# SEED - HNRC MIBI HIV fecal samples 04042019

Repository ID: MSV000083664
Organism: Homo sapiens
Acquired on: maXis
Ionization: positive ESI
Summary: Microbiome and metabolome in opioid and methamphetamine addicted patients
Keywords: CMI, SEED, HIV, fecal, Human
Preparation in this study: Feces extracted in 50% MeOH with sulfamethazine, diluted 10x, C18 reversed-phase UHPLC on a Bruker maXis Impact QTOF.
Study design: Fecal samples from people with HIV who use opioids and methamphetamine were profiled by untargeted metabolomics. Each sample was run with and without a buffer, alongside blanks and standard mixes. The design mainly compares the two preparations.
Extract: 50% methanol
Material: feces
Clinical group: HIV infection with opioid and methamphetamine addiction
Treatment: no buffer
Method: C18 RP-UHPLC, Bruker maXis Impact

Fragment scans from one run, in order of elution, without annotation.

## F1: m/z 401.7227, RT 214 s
86.0933;421
138.0617;597
158.0904;410
166.0889;882
168.0981;878
180.1013;773
192.1013;457
197.1099;371
220.0914;382
248.1018;371
261.1268;429
273.1313;402
274.1323;999
276.1269;382
294.1049;386
331.1672;375
342.1170;418
347.1735;539
357.1570;375
391.1948;546
393.2138;441
399.2005;500

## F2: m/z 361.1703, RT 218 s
126.0877;46
148.0709;48
160.1105;194
161.1124;40
180.1013;77
182.1155;67
183.1113;59
194.1163;108
204.0622;135
220.1311;999
221.1353;109
237.1591;62
255.1127;77
273.1224;105
345.2151;121
361.1725;150

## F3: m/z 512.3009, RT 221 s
120.0786;40
180.1001;157
414.3365;999
415.3387;272
416.3414;67
510.2280;59

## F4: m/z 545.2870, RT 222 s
89.0573;36
126.0898;29
133.0838;36
136.0744;25
180.0990;86
188.0697;43
196.1047;26
206.1170;40
211.1064;35
217.1025;36
256.1305;34
305.1560;49
349.1825;25
373.1615;26
393.2061;39
404.2177;30
437.2366;47
542.2761;118
542.7786;97
543.2330;28
543.2834;73
545.2840;999

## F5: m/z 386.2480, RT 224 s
122.0693;299
126.0897;41
148.0854;45
150.0994;55
180.0988;75
218.1162;162
244.1334;50
259.1419;72
260.1492;241
261.1574;999
262.1603;150
265.1897;48
386.2465;783

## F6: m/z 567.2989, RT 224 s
89.0581;33
111.0415;11
133.0843;55
177.1116;10
180.0997;76
181.1005;16
197.1276;10
217.1028;31
261.1296;28
262.0825;16
264.1192;11
305.1630;17
349.1820;35
393.2101;33
437.2329;38
481.2599;23
542.2774;24
564.2892;103
564.7921;66
565.2877;37
565.7966;18
567.2985;999

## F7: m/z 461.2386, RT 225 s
126.0893;45
139.0475;51
157.0584;107
180.0995;999
181.1038;121

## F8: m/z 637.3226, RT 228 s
343.1640;348
344.1716;999
345.1748;213
469.2559;195
470.2595;65
512.2382;129
513.2420;46
637.3229;439

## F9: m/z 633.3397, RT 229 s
343.1637;364
344.1721;999
345.1740;125
469.2563;206
512.2377;149
633.3378;88

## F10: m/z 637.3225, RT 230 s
343.1637;346
344.1712;999
345.1751;217
469.2547;146
470.2611;55
512.2375;112
633.8387;67
634.3397;53
637.3219;347

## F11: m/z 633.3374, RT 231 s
89.0580;38
133.0835;41
136.0736;15
177.1102;17
180.0990;39
217.1011;13
261.1299;24
305.1570;24
313.1073;12
343.1622;26
344.1724;57
349.1809;29
393.2066;45
437.2346;26
481.2629;30
525.2874;14
630.3301;142
630.8307;69
631.2792;13
631.3312;39
631.8278;20
633.3378;999

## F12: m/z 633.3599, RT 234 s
87.0411;143
89.0581;293
111.0424;90
133.0832;728
168.0996;244
177.1090;233
180.0992;315
293.1823;121
303.1676;100
331.1688;113
343.1643;200
344.1707;151
359.1268;101
377.1392;138
386.2051;483
387.2141;999
388.2183;263
506.2221;109
511.2893;397
512.2390;87
512.2990;287
630.3420;125

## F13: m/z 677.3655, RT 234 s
89.0580;76
111.0425;31
133.0841;73
168.0995;39
177.1119;25
180.1000;89
181.1009;22
261.1300;37
303.1706;24
305.1567;40
321.1797;49
343.1634;49
344.1649;26
359.1278;66
377.1368;79
393.2081;33
437.2289;22
674.3527;97
674.8585;44
675.2664;25
675.3625;35
677.3644;999

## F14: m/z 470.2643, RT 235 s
126.0894;50
166.0843;97
180.0999;45
285.1587;47
344.1722;62
345.1795;999
346.1830;230
470.2638;525

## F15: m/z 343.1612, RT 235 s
119.0845;36
124.0726;43
145.1006;34
148.0719;47
166.0897;46
170.0570;37
173.0578;33
192.0300;41
202.0820;77
253.0874;40
254.0719;35
271.1369;43
301.0817;36
309.0884;33
315.1664;101
325.1490;39
343.1622;999

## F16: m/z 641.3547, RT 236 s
126.0907;109
168.0991;170
180.1004;236
196.0960;117
303.1695;118
321.1804;178
322.1841;90
343.1696;94
388.2235;475
389.1723;105
389.2282;135
466.2321;209
467.2367;149
484.2440;823
485.2458;250
498.2596;324
499.2622;85
513.3068;779
514.3062;206
591.3132;162
638.3922;999
639.3931;473

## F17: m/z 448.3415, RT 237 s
112.0740;71
116.0673;35
123.0415;29
126.0891;102
130.0814;54
155.0682;27
168.1010;54
180.1006;121
181.1021;33
206.0747;33
244.0976;38
285.0689;32
294.1914;28
321.1848;30
333.1469;29
343.1635;29
430.3338;84
432.2014;34
445.3061;27
446.2694;45
446.3109;53
448.3418;999

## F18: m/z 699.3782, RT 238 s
89.0576;50
131.0672;16
133.0851;76
166.0818;19
177.1095;16
180.0995;55
181.1033;16
261.1295;26
305.1575;28
349.1822;24
393.2018;24
394.2134;16
437.2389;29
468.2513;20
481.2589;40
525.2841;19
595.3400;16
696.3093;23
696.3694;95
696.8703;82
697.3755;31
699.3779;999

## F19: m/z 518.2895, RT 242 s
398.3404;999
399.3445;325
400.3450;44
518.2903;543

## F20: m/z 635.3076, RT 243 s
180.0999;95
343.1278;239
344.1301;63
510.2231;999
511.2259;290
512.2278;67
635.3069;331

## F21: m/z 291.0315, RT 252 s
108.0794;233
117.0674;68
132.0564;48
145.0614;242
150.0906;43
155.0595;44
158.9745;999
160.9716;508
166.0813;42
168.1002;266
169.1014;51

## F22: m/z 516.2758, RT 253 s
83.0846;23
126.0875;42
136.0740;18
164.0695;31
166.0850;50
168.1015;42
180.1012;106
181.0992;26
192.0967;17
203.0826;20
213.1216;65
259.1388;17
293.1830;18
337.1151;20
390.1530;21
392.1745;19
396.3260;391
397.3288;125
513.2141;22
513.2806;20
514.2450;20
516.2755;999

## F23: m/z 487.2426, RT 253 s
108.0787;112
120.0812;53
123.1144;44
125.0573;59
126.0889;99
150.0891;98
153.0524;333
166.0828;48
168.1004;999
169.1034;156
180.1000;635
195.0634;257
196.0657;46
256.1323;94
293.1844;166
345.1849;57
359.1563;114
360.1564;64
361.1377;50
421.2065;54
455.1786;68
484.2081;46

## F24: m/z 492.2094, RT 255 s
116.0682;73
126.0903;111
128.0682;113
137.0582;85
168.0992;215
180.0987;330
181.1018;85
217.0683;87
323.1316;83
324.1373;77
343.1596;65
367.1251;322
368.1269;93
396.3244;154
398.3398;155
414.3335;104
416.3493;83
470.2616;89
472.3409;999
473.3436;301
474.3438;71
492.2101;519

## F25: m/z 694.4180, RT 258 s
126.0888;70
180.0987;409
194.1163;90
266.1013;81
289.1586;75
301.1509;92
303.1718;79
343.1655;112
344.1713;182
384.2220;136
386.2407;240
402.2352;223
403.2435;93
468.2503;525
469.2495;214
470.2637;125
593.3314;999
594.3349;384
595.3447;199
673.3737;63
691.3765;75
692.3963;71

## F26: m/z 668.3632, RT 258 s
126.0889;70
150.0880;89
166.0834;78
168.1000;85
180.0996;282
216.1004;89
233.1259;120
251.1403;66
275.1739;291
293.1841;67
329.1812;72
358.2132;99
376.2199;188
470.2655;142
508.2000;84
509.2159;143
525.2742;157
595.3502;134
624.3754;130
633.3001;82
666.2516;91
668.3698;999

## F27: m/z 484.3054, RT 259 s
126.0885;41
152.0682;18
168.0999;41
175.1093;18
180.0992;73
182.1197;17
271.1459;34
299.1349;34
313.1516;18
331.1633;157
332.1642;25
339.2325;21
343.1647;17
359.1587;309
360.1643;52
448.2846;184
449.2850;30
466.2957;419
467.2945;152
468.3081;24
482.2506;19
484.3051;999

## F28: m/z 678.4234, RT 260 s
261.1573;96
345.1801;50
386.2428;999
387.2454;256
470.2654;119
595.3490;147
596.3515;70

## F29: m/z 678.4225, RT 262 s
261.1577;123
345.1787;48
386.2427;999
387.2454;276
470.2643;126
471.2682;44
595.3497;125
596.3518;55

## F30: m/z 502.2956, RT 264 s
380.3305;79
382.3459;430
383.3486;130
500.2774;50
502.2952;999

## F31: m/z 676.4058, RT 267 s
180.0999;15
259.1429;32
303.1685;6
343.1650;11
384.2250;9
426.2392;12
491.3050;7
508.2816;6
533.3082;5
551.3224;123
552.3256;35
553.3309;9
674.3921;19
676.4077;999

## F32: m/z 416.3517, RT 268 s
414.3364;999
416.3517;281

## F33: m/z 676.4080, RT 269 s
126.0887;13
168.1006;18
180.1000;61
192.0993;14
259.1405;18
293.1862;25
301.1560;19
303.1708;18
343.1634;21
344.1695;11
382.2117;12
383.2142;11
386.2382;19
466.2314;16
468.2438;11
551.3237;124
552.3209;61
593.3362;24
595.3475;20
674.2571;12
674.3782;13
676.4075;999

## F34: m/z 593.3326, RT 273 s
126.0890;105
180.0989;163
289.1517;104
299.1372;84
301.1526;273
302.1548;100
303.1712;69
329.1497;128
343.1652;267
344.1721;639
345.1790;365
346.1819;107
464.2148;56
465.2200;256
466.2321;556
467.2343;216
468.2480;999
469.2517;445
470.2638;610
471.2651;156
591.3172;169
593.3329;989

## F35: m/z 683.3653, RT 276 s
126.0894;92
168.0997;64
180.1000;145
192.0990;72
194.1153;396
204.0997;198
220.0956;132
232.0945;87
250.1061;112
266.1003;999
267.1055;146
268.1159;134
293.1848;97
303.1685;345
304.1699;77
319.1995;248
329.1807;66
391.1849;104
421.1750;74
546.2611;81
563.2835;73
595.3452;85

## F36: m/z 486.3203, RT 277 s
121.0979;12
359.1580;39
430.3317;18
432.2921;30
447.2411;14
450.3002;170
451.3011;43
468.3105;301
469.3123;100
470.3210;14
486.3197;999

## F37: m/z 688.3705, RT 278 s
168.0999;175
180.1008;720
194.1158;146
266.0994;222
267.1065;244
268.1117;282
273.1210;310
293.1859;166
329.1460;191
396.1896;463
421.1743;661
422.1825;204
424.1788;181
438.2023;181
468.2497;307
546.2611;999
547.2668;404
561.2714;316
563.2841;741
564.2881;251
595.3509;209
688.3709;627

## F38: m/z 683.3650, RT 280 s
126.0893;60
168.1001;48
180.1007;44
194.1161;409
195.1190;46
204.0994;121
220.0954;114
266.1002;999
267.1036;158
293.1832;63
303.1677;194
319.1992;267
391.1841;125
470.2629;45
595.3495;44

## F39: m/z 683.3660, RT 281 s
126.0894;74
168.0990;76
176.1062;42
180.0993;78
194.1149;471
195.1187;61
204.0994;155
220.0949;64
248.0883;41
266.1003;999
267.1065;171
293.1844;75
303.1689;200
304.1716;43
319.2003;263
320.2052;94
329.1827;57
345.1780;74
391.1855;223
392.1918;49
470.2623;44
595.3467;64

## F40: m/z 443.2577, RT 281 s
83.0850;115
108.0781;62
126.0894;303
150.0911;96
168.1017;118
180.1009;102
257.1669;48
316.1176;44
325.1546;50
331.1642;83
343.1640;999
344.1687;257
345.1714;61

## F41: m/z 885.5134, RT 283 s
180.1006;57
343.1647;135
344.1689;26
456.2503;48
466.2306;37
467.2392;18
468.2491;284
469.2530;94
470.2585;19
581.3320;51
582.3344;21
591.3215;35
593.3339;310
594.3364;121
595.3439;40
758.4105;34
759.4222;24
760.4294;196
761.4355;95
762.4349;24
883.5004;189
885.5143;999

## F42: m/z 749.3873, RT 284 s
168.1008;89
180.1015;218
181.1012;74
305.1809;68
314.1099;84
315.1683;72
332.1260;272
333.1311;105
335.1944;83
441.1983;76
459.2084;130
481.2026;77
499.2188;389
500.2193;122
595.3484;151
606.2977;84
607.2985;83
617.3369;108
624.3015;739
625.3047;310
626.3039;97
749.3848;999

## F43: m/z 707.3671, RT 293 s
180.1005;97
290.1001;102
292.1190;69
343.1613;47
345.1797;67
397.1720;49
439.1874;106
456.1870;46
457.1951;169
470.2609;125
471.2672;47
564.2693;92
580.2643;109
581.2697;65
582.2815;369
583.2835;117
593.3333;50
595.3503;316
596.3521;115
689.3619;45
705.3491;100
707.3665;999

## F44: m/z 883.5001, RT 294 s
180.0990;30
303.1702;23
343.1686;52
344.1632;23
466.2342;222
467.2386;53
468.2485;56
469.2484;18
591.3150;103
592.3235;33
593.3325;62
594.3344;27
595.3499;26
633.3278;26
756.3974;27
757.4022;40
758.4150;157
759.4221;94
760.4276;56
880.4643;15
881.4858;124
883.4995;999

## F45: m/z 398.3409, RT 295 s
98.0954;11
398.3408;999

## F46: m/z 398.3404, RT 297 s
98.0940;17
107.0495;8
135.1146;7
229.1320;9
230.1348;8
290.1555;6
396.3321;9
398.3408;999

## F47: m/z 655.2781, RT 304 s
126.0898;20
166.0893;11
168.0993;26
180.1005;56
202.0841;10
236.1255;27
239.1101;10
291.1747;10
301.1551;16
303.1701;17
305.1832;14
325.1476;12
357.1443;19
386.3114;11
431.2743;14
556.2468;9
595.3574;14
596.2679;22
652.2355;9
652.4080;11
653.3841;11
655.2756;999

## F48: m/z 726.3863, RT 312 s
126.0923;102
180.1006;244
293.1841;122
309.1263;124
416.1951;416
417.1974;169
430.2692;98
431.2733;98
469.2516;94
476.2229;91
541.2827;607
542.2856;260
583.2928;201
584.2946;96
599.2851;236
600.2877;115
601.3002;458
602.3064;140
666.3618;196
667.3702;153
708.3759;118
726.3832;999

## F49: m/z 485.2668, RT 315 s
119.0826;47
133.0982;43
148.1173;44
149.0934;44
162.1103;999
163.1142;58
164.1155;58
168.1007;52
413.3020;73
426.1954;151
469.3494;46
483.2781;43

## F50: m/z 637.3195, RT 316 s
166.0847;62
180.0981;239
224.0622;110
302.1613;44
315.1646;128
335.1340;225
336.1356;73
337.1497;76
345.1425;999
346.1452;265
347.1309;173
348.1299;60
385.1735;67
494.2129;42
509.2161;44
595.3470;45
619.3044;77
634.2969;42

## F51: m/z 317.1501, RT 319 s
120.0797;76
121.0834;68
138.0897;74
180.1002;999
181.1040;99
204.0326;63
206.0464;621
207.0496;65
218.1866;93
224.0567;265
242.0673;75

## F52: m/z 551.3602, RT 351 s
124.0729;98
126.0900;40
136.1097;490
137.1123;69
180.1002;999
181.1017;71
259.1788;508
260.1840;82
301.1896;88
426.2740;134
427.2732;49
549.3293;88

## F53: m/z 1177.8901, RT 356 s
339.2669;61
357.2776;999
358.2808;259
373.2720;42
375.2880;152
785.5931;73

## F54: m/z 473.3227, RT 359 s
105.0665;27
133.0984;27
203.1394;23
471.3071;272
473.3237;999

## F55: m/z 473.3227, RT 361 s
146.1039;17
415.2907;16
453.2581;17
471.3060;200
473.3234;999

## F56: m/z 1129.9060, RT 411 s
323.2723;51
341.2826;147
359.2932;999
360.2969;254

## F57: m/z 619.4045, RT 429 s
290.9248;45
309.9493;49
331.9502;80
351.9568;88
393.9661;161
395.9616;42
413.9757;131
415.9722;111
416.9564;39
455.9849;225
457.9820;52
475.9907;166
477.9887;331
478.9859;38
540.0043;941
541.0054;79
558.0190;335
561.3923;51
619.4031;999

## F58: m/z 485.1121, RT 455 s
169.0969;47
263.0490;170
319.1077;392
320.1126;70
375.1692;675
376.1870;53
431.2401;72
464.3873;463
465.3976;105
466.3967;92
482.3981;680
483.4061;282
485.1118;999

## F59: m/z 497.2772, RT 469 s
80.9458;44
128.9548;57
385.1466;43
441.2134;318
497.2801;999

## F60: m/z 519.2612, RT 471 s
251.0513;50
307.1080;54
363.1725;134
364.1768;60
419.2354;44
519.2606;999

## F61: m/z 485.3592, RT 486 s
128.9523;105
232.9165;52
485.3593;999

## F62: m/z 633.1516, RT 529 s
73.0449;12
223.0624;43
224.0635;16
225.0588;29
266.9946;21
268.9931;24
282.0508;15
285.0094;13
287.0060;17
299.0597;23
300.0630;24
301.0583;22
343.0133;18
355.0686;51
356.0715;43
357.0695;63
358.0638;14
359.0610;19
361.0211;24
431.0823;15
633.1505;999

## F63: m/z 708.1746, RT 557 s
128.9502;35
184.8861;38
284.8156;47
427.3157;39
708.1699;999
